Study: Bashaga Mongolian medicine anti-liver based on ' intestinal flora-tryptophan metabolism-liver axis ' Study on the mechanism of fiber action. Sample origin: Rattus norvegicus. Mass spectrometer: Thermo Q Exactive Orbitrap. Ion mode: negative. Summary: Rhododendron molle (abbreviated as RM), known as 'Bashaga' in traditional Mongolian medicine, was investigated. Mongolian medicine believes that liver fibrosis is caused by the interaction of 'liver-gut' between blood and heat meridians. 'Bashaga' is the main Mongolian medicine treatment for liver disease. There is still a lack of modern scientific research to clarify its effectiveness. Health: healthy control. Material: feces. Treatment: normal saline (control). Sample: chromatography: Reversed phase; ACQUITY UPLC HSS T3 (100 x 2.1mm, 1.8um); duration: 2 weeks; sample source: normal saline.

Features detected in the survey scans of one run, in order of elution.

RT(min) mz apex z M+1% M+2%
3.83 211.0970 7.4e4 - - -
3.83 403.1891 7.2e4 - - -
3.83 467.2110 5.8e4 - - -
3.83 331.2127 5.7e4 - - -
3.83 393.2647 5.2e4 - - -
3.83 435.2052 4.8e4 - - -
3.83 443.1736 4.6e4 - - -
3.87 257.0819 4.1e5 - - -
3.87 139.1117 4.0e5 - - -
3.87 269.1760 3.9e5 - - -
3.87 427.3177 3.0e5 - - -
3.87 401.2544 2.8e5 - - -
3.87 440.2758 2.8e5 - - -
3.87 487.3064 2.5e5 - - -
3.87 377.2810 2.5e5 - - -
3.87 371.2440 2.2e5 1 20 -
3.87 295.1551 1.8e5 - - -
3.87 411.2063 1.6e5 - - -
3.87 413.2568 1.5e5 - - -
3.87 607.3141 1.2e5 - - -
3.87 238.1083 9.5e4 - - -
3.87 282.1427 5.5e4 - - -
3.90 567.2633 3.3e5 1 29 -
3.90 877.3659 7.7e4 - - -
3.90 270.1712 5.8e4 - - -
3.94 239.0922 2.0e5 - - -
3.94 191.8543 1.5e5 - - -
3.94 249.1129 1.4e5 - - -
3.94 299.1287 1.3e5 - - -
3.94 357.1014 1.1e5 - - -
3.94 311.1865 9.8e4 - - -
3.94 185.8649 9.3e4 - - -
3.94 303.1717 7.3e4 - - -
3.94 397.2594 5.3e4 - - -
3.94 533.3119 5.2e4 - - -
3.97 496.2737 3.9e5 1 33 -
3.97 491.2630 3.2e5 - - -
3.97 466.2661 2.5e5 - - -
3.97 365.2334 2.2e5 - - -
3.97 611.3449 2.1e5 1 31 -
3.97 213.1127 2.0e5 - - -
3.97 347.1508 1.8e5 - - -
3.97 363.2181 1.8e5 1 37 -
3.97 523.2001 1.7e5 - - -
3.97 433.2593 1.7e5 - - -
3.97 164.8352 1.7e5 - - -
3.97 393.2285 1.7e5 - - -
3.97 178.8331 1.5e5 - - -
3.97 493.3175 1.3e5 - - -
3.97 257.8191 1.3e5 - - -
3.97 449.2544 1.2e5 - - -
3.97 399.1848 1.2e5 - - -
3.97 159.8777 1.2e5 - - -
3.97 569.3146 1.0e5 - - -
3.97 480.2446 1.0e5 - - -
3.97 345.1708 9.7e4 - - -
3.97 355.2127 8.8e4 - - -
3.97 210.1130 8.7e4 - - -
3.97 395.2441 8.5e4 - - -
3.97 415.2339 7.9e4 - - -
3.97 161.8748 7.3e4 - - -
3.97 580.2974 7.0e4 - - -
3.97 401.2331 6.9e4 - - -
3.97 547.2932 6.9e4 - - -
3.97 555.2623 6.5e4 - - -
3.97 219.8449 6.5e4 - - -
3.97 259.8163 5.7e4 - - -
3.97 501.2850 5.6e4 - - -
3.97 117.0545 5.5e4 - - -
3.97 583.2951 5.3e4 - - -
3.97 245.1756 5.1e4 - - -
3.97 213.8826 5.1e4 - - -
3.97 539.2686 4.8e4 - - -
3.97 365.1632 4.4e4 - - -
3.97 585.3096 4.3e4 - - -
3.97 451.2343 3.8e4 - - -
4.01 535.3278 1.6e5 - - -
4.01 399.1477 4.8e4 - - -
4.05 514.2842 4.0e5 1 31 -
4.05 391.1794 3.7e5 1 18 -
4.05 435.2748 8.7e4 - - -
4.05 359.2805 7.0e4 - - -
4.05 467.2315 6.2e4 - - -
4.05 449.2905 4.4e4 - - -
4.05 329.1407 3.8e4 - - -
4.05 334.8634 3.8e4 - - -
4.05 462.2946 3.2e4 - - -
4.05 424.7835 3.0e4 - - -
4.09 305.1871 4.0e5 - - -
4.09 293.1395 2.1e5 - - -
4.09 567.2989 1.3e5 - - -
4.09 473.0723 1.0e5 - - -
4.09 429.1945 9.8e4 - - -
4.09 414.2322 6.8e4 - - -
4.09 138.0186 5.9e4 - - -
4.09 229.9156 2.8e4 - - -
4.12 517.0987 3.5e5 - - -
4.12 245.8946 3.3e5 - - -
4.12 279.1602 3.1e5 - - -
4.12 244.0436 3.0e5 - - -
4.12 170.8832 2.9e5 - - -
4.12 553.3388 2.2e5 - - -
4.12 425.3023 2.2e5 - - -
4.12 316.1166 2.0e5 2 33 -
4.12 429.3333 1.8e5 - - -
4.12 361.2862 1.8e5 - - -
4.12 212.8842 1.6e5 - - -
4.12 409.2865 1.5e5 - - -
4.12 188.8939 1.4e5 - - -
4.12 553.3195 1.4e5 - - -
4.12 503.3377 1.3e5 - - -
4.12 507.2051 1.2e5 - - -
4.12 209.9485 1.1e5 - - -
4.12 281.1757 7.5e4 - - -
4.12 166.8908 6.3e4 - - -
4.12 181.1226 5.7e4 - - -
4.12 283.1914 5.2e4 - - -
4.12 371.1531 4.3e4 - - -
4.12 184.9015 4.0e4 - - -
4.12 425.2551 3.4e4 - - -
4.12 241.7577 2.9e4 - - -
4.12 510.3154 2.8e4 - - -
4.16 553.2840 2.5e5 - - -
4.16 277.1080 4.9e4 - - -
4.19 497.3485 8.9e4 - - -
4.19 413.1242 7.2e4 - - -
4.19 801.3374 4.6e4 - - -
4.19 349.1685 3.0e4 - - -
4.23 355.2491 1.4e5 - - -
4.23 347.1864 1.1e5 - - -
4.23 211.0970 7.9e4 - - -
4.23 473.2554 3.7e4 - - -
4.23 167.1068 3.6e4 - - -
4.23 463.2703 2.8e4 - - -
4.23 374.1046 2.5e4 - - -
4.23 407.1578 2.3e4 - - -
4.27 357.0616 2.6e5 - - -
4.27 183.1382 2.0e5 - - -
4.27 293.1067 2.0e5 - - -
4.27 137.0345 3.6e4 - - -
4.27 271.1914 3.5e4 - - -
4.27 361.1663 3.5e4 - - -
4.31 323.1861 4.2e5 1 18 -
4.31 421.9779 2.9e5 1 18 53
4.31 475.2677 2.6e5 1 26 -
4.31 461.9485 1.8e5 - - -
4.31 581.2782 1.0e5 - - -
4.31 487.2372 7.8e4 - - -
4.31 122.0347 5.9e4 - - -
4.31 125.0345 4.9e4 - - -
4.31 374.1722 4.0e4 - - -
4.31 570.1988 4.0e4 - - -
4.31 115.0388 4.0e4 - - -
4.31 136.0505 3.3e4 - - -
4.31 177.0912 3.2e4 - - -
4.31 138.0298 3.0e4 - - -
4.31 114.0184 2.1e4 - - -
4.34 397.0378 4.0e5 - - -
4.34 465.3221 3.1e5 1 26 -
4.34 451.2700 2.8e5 1 27 -
4.34 491.1194 2.0e5 - - -
4.34 363.2177 1.2e5 - - -
4.34 503.3010 1.0e5 - - -
4.34 343.1186 9.3e4 - - -
4.34 163.0390 7.1e4 - - -
4.34 555.2980 6.8e4 - - -
4.34 357.2283 5.6e4 - - -
4.34 439.2697 3.0e4 - - -
4.38 501.3222 1.6e5 - - -
4.38 175.0616 3.2e4 - - -
4.38 381.1922 2.2e4 - - -
4.42 941.5100 3.0e5 1 66 -
4.42 565.2474 1.7e5 - - -
4.42 403.2698 1.2e5 - - -
4.42 257.1755 9.0e4 - - -
4.42 335.2227 2.7e4 - - -
4.45 453.2342 4.2e5 - - -
4.45 473.3272 3.8e5 1 29 -
4.45 321.1706 3.6e5 - - -
4.45 354.0093 3.6e5 - - -
4.45 675.3065 3.3e5 1 38 -
4.45 253.1443 3.1e5 1 17 -
4.45 167.1432 3.0e5 - - -
4.45 359.2802 2.9e5 1 19 -
4.45 346.0594 2.9e5 - - -
4.45 503.3381 2.7e5 - - -
4.45 463.3068 2.7e5 1 32 -
4.45 356.0064 2.6e5 - - -
4.45 351.2175 2.5e5 1 32 -
4.45 373.1689 2.3e5 - - -
4.45 369.0912 2.3e5 - - -
4.45 389.9860 2.1e5 - - -
4.45 279.6141 1.8e5 2 39 -
4.45 567.2988 1.8e5 - - -
4.45 319.0404 1.6e5 - - -
4.45 314.1220 1.4e5 - - -
4.45 459.2754 1.4e5 - - -
4.45 399.2367 1.3e5 - - -
4.45 477.3221 1.3e5 1 24 -
4.45 359.2078 1.2e5 - - -
4.45 145.8611 1.1e5 - - -
4.45 473.2909 1.1e5 1 44 -
4.45 394.2444 1.1e5 - - -
4.45 489.2857 9.6e4 - - -
4.45 523.3046 9.2e4 - - -
4.45 547.2941 8.8e4 - - -
4.45 449.3273 8.8e4 - - -
4.45 350.2055 8.0e4 - - -
4.45 289.7437 7.6e4 - - -
4.45 377.2332 7.4e4 - - -
4.45 239.1284 6.9e4 - - -
4.45 419.2801 6.9e4 - - -
4.45 179.8408 6.0e4 - - -
4.45 525.2886 5.7e4 - - -
4.45 553.3192 5.5e4 - - -
4.45 379.2486 5.5e4 - - -
4.45 158.8456 5.3e4 - - -
4.45 511.2730 5.1e4 - - -
4.45 417.2643 4.8e4 - - -
4.45 523.3635 4.7e4 - - -
4.45 509.3479 4.6e4 - - -
4.45 371.1531 3.0e4 - - -
4.45 505.2802 2.9e4 - - -
4.45 395.2076 2.8e4 - - -
4.45 537.2545 2.8e4 - - -
4.45 539.2681 2.3e4 - - -
4.49 341.1968 2.0e5 1 22 -
4.49 379.2126 9.2e4 - - -
4.49 488.2767 8.6e4 - - -
4.49 685.2539 7.6e4 - - -
4.49 416.2269 5.2e4 - - -
4.49 439.1793 4.5e4 - - -
4.49 559.3482 3.3e4 - - -
4.49 537.3072 2.3e4 - - -
4.53 299.1863 2.1e5 - - -
4.53 385.1677 5.8e4 - - -
4.53 229.1803 2.9e4 - - -
4.56 307.8560 3.4e5 - - -
4.56 239.9033 2.1e5 - - -
4.56 554.7184 1.3e5 - - -
4.56 424.7834 8.4e4 - - -
4.56 482.7889 8.0e4 - - -
4.56 498.7841 7.8e4 - - -
4.56 338.8591 7.4e4 - - -
4.56 408.7887 5.9e4 - - -
4.56 143.9378 5.8e4 - - -
4.56 326.8296 5.3e4 - - -
4.56 187.9281 5.2e4 - - -
4.56 191.9313 4.7e4 - - -
4.56 196.9257 4.2e4 - - -
4.56 341.8362 3.6e4 - - -
4.56 306.8684 3.4e4 - - -
4.56 197.9096 2.8e4 - - -
4.56 279.8610 2.5e4 - - -
4.60 911.5001 2.9e5 1 45 -
4.60 489.3224 2.7e5 1 35 -
4.60 553.2106 2.6e5 - - -
4.60 409.1723 2.4e5 - - -
4.60 485.2909 1.8e5 1 44 -
4.60 551.3043 6.2e4 - - -
4.60 280.6220 4.6e4 - - -
4.60 467.2109 3.0e4 - - -
4.60 335.8618 3.0e4 - - -
4.60 326.2055 2.6e4 - - -
4.60 129.0182 2.4e4 - - -
4.60 123.8934 2.0e4 - - -
4.60 121.0395 1.9e4 - - -
4.64 323.1863 3.3e5 1 19 -
4.64 293.1395 1.7e5 - - -
4.64 475.2680 1.4e5 - - -
4.64 855.4738 1.0e5 - - -
4.64 517.3166 8.9e4 - - -
4.64 415.2338 8.5e4 - - -
4.64 466.3253 7.4e4 - - -
4.64 279.7966 5.8e4 - - -
4.64 362.7144 5.0e4 - - -
4.64 297.1706 4.6e4 - - -
4.64 361.2033 4.3e4 - - -
4.64 527.3229 3.7e4 - - -
4.64 492.7709 3.2e4 - - -
4.64 237.1130 3.1e4 - - -
4.64 305.1760 2.8e4 - - -
4.64 435.2387 2.7e4 - - -
4.64 281.1757 2.6e4 - - -
4.64 466.8166 2.2e4 - - -
4.67 521.3481 1.7e5 1 37 -
4.67 106.0397 1.7e5 - - -
4.67 279.1601 8.0e4 - - -
4.67 196.9058 3.9e4 - - -
4.67 611.3445 3.8e4 - - -
4.67 339.2175 3.7e4 - - -
4.67 130.0399 3.2e4 - - -
4.67 163.0616 2.8e4 - - -
4.67 164.0456 2.8e4 - - -
4.67 123.0188 2.6e4 - - -
4.67 188.9119 2.4e4 - - -
4.67 110.0347 2.2e4 - - -
4.67 120.0555 2.2e4 - - -
4.67 116.0242 1.9e4 - - -
4.67 117.0181 1.8e4 - - -
4.67 162.8925 1.8e4 - - -
4.67 176.9613 1.6e4 - - -
4.71 323.1532 1.1e5 - - -
4.71 333.2071 7.1e4 - - -
4.71 241.1443 6.9e4 - - -
4.71 331.1554 5.9e4 - - -
4.71 115.0388 2.8e4 - - -
4.71 433.2959 2.8e4 - - -
4.71 182.8958 1.8e4 - - -
4.74 213.9161 3.1e5 - - -
4.74 498.2896 2.3e5 - - -
4.74 720.3573 1.2e5 - - -
4.74 285.2071 6.5e4 - - -
4.74 251.8458 2.7e4 - - -
4.74 211.9207 2.1e4 - - -
4.74 303.1089 1.3e4 - - -
4.78 225.0553 1.0e5 - - -
4.78 471.2756 4.1e4 - - -
4.78 431.2439 2.0e4 - - -
4.78 537.2890 1.9e4 - - -
4.82 551.2684 2.1e5 1 40 -
4.82 765.4420 1.2e5 - - -
4.82 396.2156 1.2e5 - - -
4.82 467.2498 8.2e4 - - -
4.82 579.2629 7.5e4 - - -
4.82 449.1852 7.0e4 - - -
4.82 471.2421 5.7e4 - - -
4.82 385.2382 5.1e4 - - -
4.82 543.2634 4.6e4 - - -
4.82 498.2503 3.6e4 - - -
4.82 565.2836 3.3e4 - - -
4.82 569.3142 2.9e4 - - -
4.82 375.2177 2.1e4 - - -
4.85 313.2385 3.2e5 1 14 -
4.85 267.1274 2.4e5 - - -
4.85 381.9600 2.3e5 - - -
4.85 383.9569 1.9e5 - - -
4.85 221.1178 1.3e5 - - -
4.85 327.1813 1.1e5 - - -
4.85 553.3198 6.1e4 - - -
4.85 227.1285 5.7e4 - - -
4.85 397.1680 5.2e4 - - -
4.85 315.1091 5.1e4 - - -
4.85 395.1533 5.1e4 - - -
4.85 167.1432 4.8e4 - - -
4.85 385.9539 4.4e4 - - -
4.85 199.0970 3.7e4 - - -
4.85 215.1283 3.4e4 - - -
4.85 376.2159 2.8e4 - - -
4.85 498.3520 2.8e4 - - -
4.85 504.3416 2.6e4 - - -
4.85 337.2387 2.5e4 - - -
4.85 496.3359 1.7e4 - - -
4.89 484.3028 1.2e5 1 46 -
4.89 387.2542 9.7e4 - - -
4.89 357.2648 8.6e4 - - -
4.89 433.2596 7.5e4 - - -
4.89 469.2263 5.3e4 - - -
4.89 507.3325 5.3e4 - - -
4.89 249.8488 4.9e4 - - -
4.89 195.8197 2.7e4 - - -
4.89 191.1070 2.5e4 - - -
4.89 268.7791 2.2e4 - - -
4.89 619.2567 2.0e4 - - -
4.89 118.0286 1.5e4 - - -
4.93 357.1743 1.6e5 - - -
4.93 591.3191 1.1e5 1 28 -
4.93 435.2752 1.1e5 - - -
4.93 774.4440 4.7e4 - - -
4.93 303.1634 3.4e4 - - -
4.93 149.0234 2.8e4 - - -
4.93 529.3382 2.5e4 - - -
4.93 429.1574 2.4e4 - - -
4.96 593.3345 3.0e5 - - -
4.96 475.3066 1.4e5 1 30 -
4.96 389.2701 1.2e5 1 32 -
4.96 285.1262 8.6e4 - - -
4.96 495.2960 7.0e4 - - -
4.96 483.3328 3.5e4 - - -
4.96 656.3302 3.3e4 - - -
4.96 474.2948 1.2e4 - - -
5.00 487.3430 3.9e5 1 32 -
5.00 255.1601 3.7e5 1 17 -
5.00 498.2897 3.5e5 1 27 -
5.00 651.4111 1.9e5 1 33 -
5.00 501.3225 1.9e5 1 29 -
5.00 243.1600 1.7e5 - - -
5.00 251.0923 1.6e5 - - -
5.00 515.3021 1.3e5 1 29 -
5.00 383.2227 7.2e4 - - -
5.00 501.2859 6.5e4 - - -
5.00 306.8157 5.7e4 - - -
5.00 157.8620 3.1e4 - - -
5.00 252.9161 3.1e4 - - -
5.00 232.9314 1.9e4 - - -
5.04 399.1845 1.1e5 - - -
5.04 225.9262 1.0e5 - - -
5.04 209.9485 9.5e4 - - -
5.04 221.8420 4.9e4 - - -
5.04 373.1687 4.5e4 - - -
